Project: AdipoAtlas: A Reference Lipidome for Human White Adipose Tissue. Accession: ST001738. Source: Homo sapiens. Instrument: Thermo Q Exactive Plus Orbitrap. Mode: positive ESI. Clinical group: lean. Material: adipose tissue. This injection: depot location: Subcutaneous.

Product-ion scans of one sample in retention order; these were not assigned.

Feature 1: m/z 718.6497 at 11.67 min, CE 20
TOP (> 60 %): 59.050,117.091. HIGH (25–60 %): 115.076,175.133. MID (5–25 %): 57.034,87.045,99.081,101.097,108.086,157.123,184.074,233.175,291.216,577.518.

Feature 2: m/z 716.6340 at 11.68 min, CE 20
TOP (> 60 %): 59.050,101.060. HIGH (25–60 %): 117.091,175.133. MID (5–25 %): 57.034,73.029,87.045,89.060,103.076,115.075,133.086,233.175,575.505,617.035.

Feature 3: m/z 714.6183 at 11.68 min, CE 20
TOP (> 60 %): 59.050. HIGH (25–60 %): 101.060,115.075,117.091,175.133,431.315,432.317,604.538,626.520. MID (5–25 %): 120.984,157.123,233.174,410.333,440.380.

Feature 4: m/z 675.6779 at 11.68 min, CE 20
TOP (> 60 %): 59.050,117.091. HIGH (25–60 %): 175.133,379.330. MID (5–25 %): 57.034,99.081,101.097,108.086,115.076,115.087,118.094,233.174,393.349,397.341.

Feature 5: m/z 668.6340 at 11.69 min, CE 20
TOP (> 60 %): 59.050,117.091. HIGH (25–60 %): 57.034,175.133,199.133,215.128,233.175,311.293,383.315,395.316,563.504,633.577,668.630. MID (5–25 %): 87.045.

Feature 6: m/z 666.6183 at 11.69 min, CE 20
TOP (> 60 %): 59.050,117.091. HIGH (25–60 %): 175.133,554.340,610.399. MID (5–25 %): 60.053,99.081,115.075,118.095,233.174,311.294,497.270,498.274,553.334.

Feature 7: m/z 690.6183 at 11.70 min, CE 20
TOP (> 60 %): 59.050,117.091,129.102,393.347,394.351. HIGH (25–60 %): 175.133,412.363. MID (5–25 %): 57.034,87.045,115.075,133.085,171.138,233.175,411.358.

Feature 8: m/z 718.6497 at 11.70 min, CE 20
TOP (> 60 %): 59.050. HIGH (25–60 %): 71.070,115.076,117.091,175.133. MID (5–25 %): 57.034,87.045,99.081,101.097,108.086,157.123,184.074,233.175,291.216.

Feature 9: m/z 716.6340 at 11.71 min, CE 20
TOP (> 60 %): 59.050,101.060. HIGH (25–60 %): 117.091. MID (5–25 %): 57.035,73.029,87.045,89.060,115.076,133.086,161.118,175.133,177.112,233.175,575.502.

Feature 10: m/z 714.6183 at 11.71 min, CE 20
TOP (> 60 %): 59.050,117.091. HIGH (25–60 %): 87.045,101.060,115.075,175.133,233.174,431.312,432.317,551.512,626.519. MID (5–25 %): 99.081,215.199,604.538.

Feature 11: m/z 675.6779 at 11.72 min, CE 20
TOP (> 60 %): 59.050,117.091. HIGH (25–60 %): 175.133. MID (5–25 %): 57.034,87.045,101.097,115.076,115.087,118.095,133.086,233.175,291.216,379.332,397.340.

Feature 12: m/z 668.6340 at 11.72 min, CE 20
TOP (> 60 %): 59.050. HIGH (25–60 %): 117.091,175.133,199.132,395.314,633.579,668.629. MID (5–25 %): 57.034,87.045,115.076,233.175,313.274,563.503,650.638.
